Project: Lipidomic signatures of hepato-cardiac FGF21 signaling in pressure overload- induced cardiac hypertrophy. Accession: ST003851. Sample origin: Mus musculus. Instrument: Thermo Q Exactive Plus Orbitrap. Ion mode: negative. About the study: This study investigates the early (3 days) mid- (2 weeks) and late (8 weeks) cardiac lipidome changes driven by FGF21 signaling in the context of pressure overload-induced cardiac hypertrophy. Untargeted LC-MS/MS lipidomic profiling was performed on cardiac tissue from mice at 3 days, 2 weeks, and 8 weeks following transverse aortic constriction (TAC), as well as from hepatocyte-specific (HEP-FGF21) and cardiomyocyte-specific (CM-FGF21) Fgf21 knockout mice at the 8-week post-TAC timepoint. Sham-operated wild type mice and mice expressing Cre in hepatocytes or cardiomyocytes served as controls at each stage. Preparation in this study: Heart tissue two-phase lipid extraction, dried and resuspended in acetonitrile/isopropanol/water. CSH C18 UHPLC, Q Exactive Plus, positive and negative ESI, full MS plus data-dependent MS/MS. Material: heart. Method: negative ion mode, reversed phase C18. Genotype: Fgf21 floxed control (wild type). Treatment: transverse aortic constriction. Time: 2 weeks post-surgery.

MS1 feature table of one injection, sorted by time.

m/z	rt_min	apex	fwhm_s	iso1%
389.0062	9.13	8.6e4	38	-
391.2265	9.13	6.7e4	18	-
816.5555	9.14	1.8e5	11	-
497.0246	9.14	1.2e5	30	-
773.5618	9.14	1.1e5	10	-
359.0142	9.14	8.1e4	7	-
230.9882	9.14	7.1e4	5	-
228.9914	9.14	6.5e4	10	-
160.9726	9.15	1.7e5	30	-
180.9723	9.15	8.4e4	23	-
268.9857	9.15	8.2e4	21	-
164.9956	9.15	7.9e4	37	-
827.6287	9.16	2.6e5	12	56
204.9395	9.16	1.6e5	24	-
241.0102	9.16	1.5e5	35	-
248.9990	9.16	8.2e4	24	-
565.0490	9.16	7.4e4	36	-
445.0119	9.16	6.5e4	18	-
273.0168	9.17	1.2e5	11	-
429.0369	9.17	8.4e4	32	-
824.5824	9.17	7.6e4	7	-
569.0241	9.17	7.6e4	37	-
303.0075	9.17	6.6e4	17	-
599.5010	9.18	2.1e5	7	-
572.4822	9.18	1.3e5	9	39
291.0075	9.18	1.3e5	35	-
233.0039	9.18	1.3e5	37	-
283.0013	9.18	9.6e4	46	-
433.0120	9.18	9.1e4	16	-
543.0467	9.18	8.9e4	83	-
255.0261	9.18	8.8e4	26	-
467.0141	9.18	8.3e4	10	-
505.0118	9.18	8.0e4	19	-
358.9959	9.18	7.9e4	33	-
603.0281	9.18	7.2e4	7	-
731.5344	9.18	7.1e4	9	-
696.4884	9.19	3.2e5	9	47
1088.7433	9.19	1.2e5	9	38
176.9969	9.19	9.2e4	37	-
906.6235	9.19	8.3e4	16	-
621.5220	9.19	7.2e4	4	-
650.4983	9.20	2.8e5	9	42
222.9994	9.20	9.8e4	33	-
483.0089	9.20	8.5e4	33	-
336.9934	9.20	6.8e4	7	-
536.5052	9.20	6.6e4	9	-
507.0285	9.21	8.1e4	23	-
331.0029	9.21	7.5e4	16	-
335.0140	9.21	7.1e4	6	-
909.4590	9.22	1.6e5	7	61
1087.7394	9.22	1.5e5	9	-
864.6132	9.22	1.3e5	5	-
679.0587	9.22	8.7e4	25	-
342.8555	9.22	8.6e4	10	-
455.0144	9.22	8.2e4	42	-
593.0435	9.22	8.0e4	42	-
503.0159	9.22	6.9e4	7	-
499.0206	9.22	6.8e4	16	-
864.5687	9.24	1.4e5	16	-
511.0400	9.24	9.1e4	16	-
551.0335	9.24	8.9e4	31	-
195.0064	9.24	7.5e4	24	-
541.0312	9.24	7.3e4	32	-
687.5452	9.24	6.6e4	12	-
563.0159	9.24	6.5e4	38	-
152.9956	9.25	1.2e5	15	-
415.0215	9.25	1.1e5	34	-
368.9998	9.25	9.2e4	14	-
481.0131	9.25	8.7e4	18	-
391.0026	9.25	8.4e4	44	-
539.0347	9.25	7.6e4	14	-
337.0299	9.26	1.3e5	9	-
202.9928	9.26	8.2e4	43	-
611.0341	9.26	7.6e4	46	-
230.9876	9.26	7.5e4	7	-
461.0435	9.26	7.1e4	23	-
361.0125	9.27	7.8e4	12	-
641.0448	9.27	7.4e4	14	-
287.0126	9.27	6.8e4	6	-
863.5658	9.28	3.0e5	24	-
860.4546	9.28	3.0e5	11	61
838.5961	9.28	2.5e5	12	60
529.0307	9.28	1.1e5	44	-
331.0228	9.28	7.8e4	3	-
1002.5232	9.29	1.8e5	9	-
218.9880	9.29	1.2e5	45	-
245.0040	9.29	8.5e4	9	-
557.0253	9.29	8.4e4	34	-
216.9923	9.29	7.9e4	8	-
619.0211	9.29	7.4e4	13	-
313.0122	9.29	7.3e4	26	-
559.0216	9.29	6.9e4	29	-
571.0412	9.29	6.8e4	20	-
871.5820	9.29	6.5e4	7	-
1003.5220	9.30	2.4e5	13	75
968.5697	9.30	1.5e5	11	77
159.9775	9.30	1.3e5	17	-
197.0022	9.30	1.1e5	22	-
509.0243	9.30	7.2e4	34	-
207.0042	9.30	7.0e4	37	-
754.5398	9.31	1.0e5	13	-
315.0078	9.31	8.4e4	5	-
527.0350	9.31	8.4e4	18	-
525.0192	9.31	8.1e4	8	-
625.0500	9.31	8.0e4	40	-
413.0060	9.31	7.8e4	20	-
675.0472	9.31	6.9e4	39	-
809.5546	9.31	6.6e4	9	-
844.5647	9.33	1.7e5	8	-
212.9973	9.33	9.7e4	16	-
413.0259	9.33	9.1e4	14	-
433.0485	9.33	8.6e4	11	-
267.0098	9.34	1.1e5	16	-
768.5472	9.34	1.1e5	8	-
547.0215	9.34	1.0e5	20	-
445.0319	9.34	9.7e4	12	-
859.6070	9.34	9.1e4	3	-
262.9951	9.34	9.1e4	10	-
255.0060	9.34	8.8e4	17	-
591.0477	9.34	6.8e4	8	-
862.5965	9.35	9.0e4	21	-
451.0024	9.36	1.1e5	5	-
922.5804	9.36	1.0e5	9	-
845.5682	9.36	9.4e4	9	-
215.0130	9.36	8.4e4	5	-
541.0508	9.36	7.7e4	11	-
853.7714	9.36	7.0e4	5	-
725.0447	9.36	6.5e4	5	-
311.1690	9.37	1.2e5	10	-
777.5656	9.37	1.1e5	10	-
431.0160	9.37	1.0e5	9	-
449.0072	9.37	9.4e4	2	-
537.0181	9.37	7.0e4	13	-
289.0118	9.38	1.1e5	19	-
485.0254	9.38	8.5e4	7	-
513.0191	9.38	6.8e4	38	-
641.0445	9.38	6.7e4	6	-
397.0310	9.38	6.6e4	3	-
555.0295	9.38	6.6e4	7	-
786.5464	9.39	1.3e5	10	-
235.0031	9.39	9.3e4	14	-
770.5702	9.39	9.3e4	9	-
908.5438	9.39	9.3e4	10	-
790.8136	9.39	8.9e4	3	-
411.0102	9.39	8.6e4	9	-
597.0555	9.39	7.3e4	14	-
252.9938	9.39	7.2e4	5	-
824.4543	9.40	1.4e5	12	-
381.0199	9.40	9.5e4	15	-
767.5441	9.41	3.6e5	17	-
833.6022	9.41	2.3e5	13	-
605.0265	9.41	7.8e4	14	-
211.0011	9.41	6.6e4	7	-
804.5551	9.42	1.8e5	10	-
349.0132	9.42	1.2e5	15	-
367.0042	9.42	9.5e4	9	-
587.0361	9.42	7.6e4	14	-
393.0199	9.42	7.5e4	10	-
933.4302	9.43	1.5e5	12	-
285.0005	9.43	9.0e4	12	-
317.0068	9.43	8.5e4	20	-
934.4301	9.44	1.6e5	7	-
250.9947	9.44	1.1e5	5	-
862.5605	9.45	1.8e5	15	-
577.0321	9.45	1.3e5	7	-
441.0201	9.45	8.9e4	9	-
245.0041	9.45	7.8e4	9	-
187.9407	9.48	7.5e4	5	-
433.0114	9.49	1.2e5	4	-
936.4325	9.50	1.7e5	13	-
777.5671	9.50	1.6e5	4	-
889.4752	9.51	3.2e5	14	-
495.0288	9.52	7.6e4	18	-
791.2656	9.54	2.9e5	10	56
325.1848	9.54	1.3e5	10	-
299.0161	9.54	1.1e5	15	-
913.5829	9.56	3.7e5	7	47
795.5527	9.56	2.9e5	18	-
938.4707	9.58	2.5e5	20	-
197.7627	9.59	1.8e5	12	-
858.5280	9.59	1.8e5	21	-
789.8143	9.60	3.3e5	11	61
889.5806	9.60	3.3e5	9	-
327.2332	9.60	1.3e5	7	-
791.2771	9.61	2.8e5	4	-
610.5329	9.61	1.1e5	7	-
941.4725	9.62	1.3e5	9	-
285.0005	9.62	8.1e4	7	-
419.2576	9.63	2.3e5	5	-
463.2260	9.63	9.3e4	12	-
773.5333	9.65	1.5e5	4	-
212.9972	9.65	8.2e4	9	-
559.0217	9.65	7.9e4	22	-
367.0042	9.65	7.9e4	10	-
200.8579	9.67	3.6e5	5	-
916.4816	9.67	2.8e5	3	49
875.4761	9.67	2.1e5	6	59
258.9008	9.67	1.2e5	5	-
267.0099	9.67	9.9e4	15	-
700.5300	9.68	2.1e5	8	-
